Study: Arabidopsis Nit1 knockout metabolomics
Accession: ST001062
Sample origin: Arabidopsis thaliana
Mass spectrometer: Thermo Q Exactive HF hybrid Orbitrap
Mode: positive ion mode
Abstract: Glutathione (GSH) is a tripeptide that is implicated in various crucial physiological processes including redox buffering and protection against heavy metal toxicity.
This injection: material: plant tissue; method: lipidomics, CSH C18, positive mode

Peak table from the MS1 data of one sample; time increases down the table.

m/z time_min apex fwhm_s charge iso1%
214.1452 10.73 3.6e5 5 - -
880.7920 10.75 1.0e6 4 1 69
885.7472 10.75 3.9e5 4 1 73
992.8449 10.77 2.1e6 6 1 69
163.1331 10.77 1.8e6 10 1 12
997.8000 10.78 1.4e6 5 1 84
902.8185 10.78 6.2e5 4 - -
747.6092 10.78 5.2e5 5 1 70
876.8026 10.78 4.5e5 6 1 68
850.7865 10.78 4.3e5 3 1 58
907.7734 10.78 3.4e5 4 1 67
903.8217 10.80 3.3e5 7 - -
214.1450 10.84 3.6e5 4 - -
130.1619 10.88 4.6e5 3 - -
135.0840 10.91 3.9e5 3 - -
983.8206 10.92 5.0e5 3 1 83
978.8656 10.93 1.8e6 3 1 72
891.7662 10.93 4.1e5 4 - -
939.9126 10.95 6.3e5 4 1 69
279.1455 10.95 4.6e5 11 - -
868.8284 10.96 7.9e5 3 - -
890.7633 10.96 6.4e5 4 - -
130.1615 10.96 5.5e5 12 - -
897.8628 10.96 3.4e5 3 - -
873.7838 10.96 3.4e5 4 - -
830.7769 10.98 4.6e5 4 1 75
226.9517 10.99 1.1e6 154 - -
844.7925 11.03 1.3e6 3 1 75
279.1530 11.03 1.0e6 4 1 13
849.7476 11.03 8.1e5 3 1 64
562.5358 11.03 7.9e5 3 1 43
214.0743 11.03 5.9e5 30 - -
395.3678 11.03 5.5e5 3 - -
839.7052 11.03 5.4e5 4 1 49
463.4304 11.03 5.1e5 3 1 47
327.3052 11.03 3.6e5 4 - -
369.3524 11.06 3.7e5 4 - -
908.8231 11.10 6.2e5 4 1 62
163.1331 11.14 1.7e6 15 - -
562.5355 11.14 8.4e5 4 1 41
1020.8761 11.15 3.0e6 9 1 79
823.7318 11.15 2.0e6 4 1 62
1025.8314 11.15 1.7e6 8 1 71
747.6089 11.15 9.5e5 7 1 62
327.3050 11.15 5.0e5 4 - -
285.2581 11.15 3.3e5 4 - -
323.1971 11.16 6.4e5 47 - -
878.8181 11.16 6.3e5 3 1 59
279.1415 11.16 5.6e5 139 - -
352.2489 11.16 5.4e5 35 - -
852.8038 11.16 4.8e5 3 1 54
130.1616 11.16 4.2e5 4 - -
214.0336 11.17 4.2e5 28 - -
142.0042 11.17 3.4e5 31 - -
135.0840 11.18 3.8e5 19 - -
163.1331 11.19 1.7e6 2 1 13
1000.8491 11.19 3.9e5 5 1 63
214.1449 11.19 3.8e5 11 - -
317.1154 11.22 8.2e5 54 - -
338.3421 11.22 3.8e5 13 - -
121.0287 11.22 3.5e5 32 - -
435.3223 11.22 3.3e5 7 - -
302.1449 11.22 3.3e6 136 - -
209.0812 11.22 1.5e6 6 1 16
191.0707 11.22 1.2e6 10 1 12
492.4055 11.22 5.7e5 28 1 44
167.0341 11.22 5.4e5 12 - -
579.2939 11.22 4.9e5 4 1 47
858.8062 11.22 4.0e5 3 1 63
371.2411 11.22 3.7e5 14 - -
279.1776 11.25 5.4e5 140 - -
727.6379 11.28 2.7e6 5 1 54
214.0743 11.29 5.8e5 13 - -
1006.8960 11.29 4.7e5 4 1 91
132.1385 11.30 6.5e5 35 - -
130.1615 11.30 4.6e5 7 - -
214.9530 11.30 3.8e5 3 - -
213.2324 11.30 3.6e5 4 - -
214.0995 11.30 1.5e6 7 - -
369.3525 11.33 4.4e5 4 1 18
211.1939 11.35 4.4e5 21 - -
209.0812 11.35 1.6e6 16 1 15
206.8943 11.35 3.6e5 21 - -
863.7625 11.36 3.7e5 4 1 53
216.9231 11.37 1.1e6 139 - -
858.8076 11.37 6.9e5 4 1 70
214.1057 11.38 6.7e5 59 - -
149.0303 11.38 3.4e5 3 - -
910.8396 11.40 6.6e5 4 1 62
214.1460 11.41 4.5e5 4 - -
213.2330 11.41 3.6e5 4 - -
214.9522 11.41 3.5e5 4 - -
130.1615 11.42 6.4e5 7 - -
214.0710 11.42 4.1e5 12 - -
150.0270 11.42 3.9e6 6 1 9
279.1740 11.43 4.8e5 27 - -
846.8077 11.44 1.1e6 3 1 54
545.5092 11.44 1.1e6 3 1 42
851.7636 11.44 6.7e5 4 1 71
414.2703 11.46 1.3e6 18 - -
579.2939 11.46 6.8e5 13 1 28
303.1476 11.46 4.0e5 12 - -
225.2096 11.46 3.7e5 20 - -
691.4195 11.46 3.3e5 6 - -
976.8861 11.47 5.1e5 4 1 63
265.1441 11.47 3.5e5 6 - -
135.0841 11.49 3.8e5 17 - -
236.0725 11.50 2.0e6 54 - -
130.1616 11.50 4.8e5 3 - -
880.8351 11.53 4.2e5 4 1 72
131.1626 11.54 2.7e6 14 - -
545.5094 11.55 1.1e6 4 1 33
338.2333 11.55 4.6e5 132 - -
163.1331 11.56 1.9e6 34 - -
214.1092 11.56 4.4e5 6 - -
149.0167 11.57 3.8e5 9 - -
435.3223 11.57 3.5e5 6 - -
214.0743 11.60 7.4e5 10 - -
279.1455 11.60 5.1e5 13 - -
367.2680 11.62 1.1e6 67 - -
380.2801 11.62 1.0e6 69 1 28
132.1385 11.62 5.9e5 10 - -
1059.0011 11.62 4.9e5 4 1 69
214.1491 11.62 4.1e5 4 - -
163.1484 11.65 7.9e5 3 - -
301.2894 11.65 6.1e5 4 - -
732.6624 11.65 6.0e5 5 - -
187.1484 11.65 5.6e5 4 - -
261.2582 11.65 5.2e5 3 - -
176.1518 11.65 5.0e5 5 - -
260.2458 11.65 5.0e5 3 - -
709.6790 11.65 3.7e5 4 - -
285.2581 11.66 1.5e6 4 - -
360.8364 11.66 8.7e5 4 - -
378.1738 11.66 8.3e5 3 - -
447.3477 11.66 5.6e5 22 - -
745.6276 11.66 1.0e6 4 - -
360.8279 11.66 9.9e5 5 - -
725.6404 11.66 7.7e5 3 - -
737.6972 11.66 7.3e5 4 - -
181.1710 11.67 3.9e6 4 2 12
135.1170 11.67 3.8e6 3 1 7
257.2267 11.67 3.3e6 3 1 26
707.6725 11.67 2.7e6 3 1 46
181.1762 11.67 2.5e6 4 2 15
203.1797 11.67 2.2e6 4 1 14
181.4218 11.67 2.2e6 4 - -
287.2737 11.67 2.2e6 3 1 16
189.1641 11.67 2.1e6 4 - -
386.3782 11.67 1.8e6 3 1 26
229.1955 11.67 1.7e6 4 - -
205.1955 11.67 1.7e6 4 - -
233.2268 11.67 1.7e6 4 1 20
273.2580 11.67 1.6e6 3 - -
217.1954 11.67 1.6e6 4 - -
133.1014 11.67 1.4e6 3 - -
725.6256 11.67 1.3e6 4 - -
181.4269 11.67 1.3e6 4 - -
215.1798 11.67 1.3e6 3 - -
313.2893 11.67 1.3e6 4 - -
247.2424 11.67 1.3e6 3 - -
751.7091 11.67 1.1e6 3 - -
299.2740 11.67 8.9e5 2 - -
201.1642 11.67 8.7e5 3 - -
271.2424 11.67 8.4e5 5 - -
245.2268 11.67 7.6e5 4 - -
159.1171 11.67 7.2e5 3 - -
241.1955 11.67 6.6e5 4 - -
738.7025 11.67 6.1e5 4 - -
219.2112 11.68 3.0e6 4 - -
259.2424 11.68 2.2e6 4 - -
371.3065 11.68 1.2e6 4 - -
193.1955 11.68 1.0e6 3 - -
378.1830 11.68 1.0e6 5 - -
367.4117 11.68 9.0e5 4 - -
179.1797 11.68 6.8e5 3 - -
314.2925 11.68 6.0e5 4 - -
145.1015 11.68 4.2e5 4 - -
367.3370 11.68 4.2e5 4 - -
701.4318 11.68 3.9e5 4 - -
746.6314 11.69 5.5e5 5 - -
752.7246 11.69 4.3e5 7 - -
304.2087 11.72 4.8e5 4 - -
419.3160 11.72 4.1e5 3 - -
209.0812 11.73 2.1e6 7 1 12
886.8389 11.73 1.4e6 3 1 83
226.9517 11.73 9.4e5 14 - -
214.0709 11.75 3.9e5 8 - -
142.0042 11.76 3.5e5 20 - -
978.9048 11.77 6.2e5 3 1 67
545.5093 11.79 4.7e5 4 - -
216.9231 11.79 8.2e5 15 - -
317.1154 11.79 5.4e5 21 - -
383.3680 11.80 4.3e5 4 - -
875.8423 11.80 3.6e5 2 - -
413.2670 11.81 3.5e6 22 1 28
579.2935 11.81 4.4e5 12 - -
874.8395 11.81 4.0e5 3 - -
944.2685 11.82 3.3e5 2 2 105
135.0840 11.83 3.7e5 8 - -
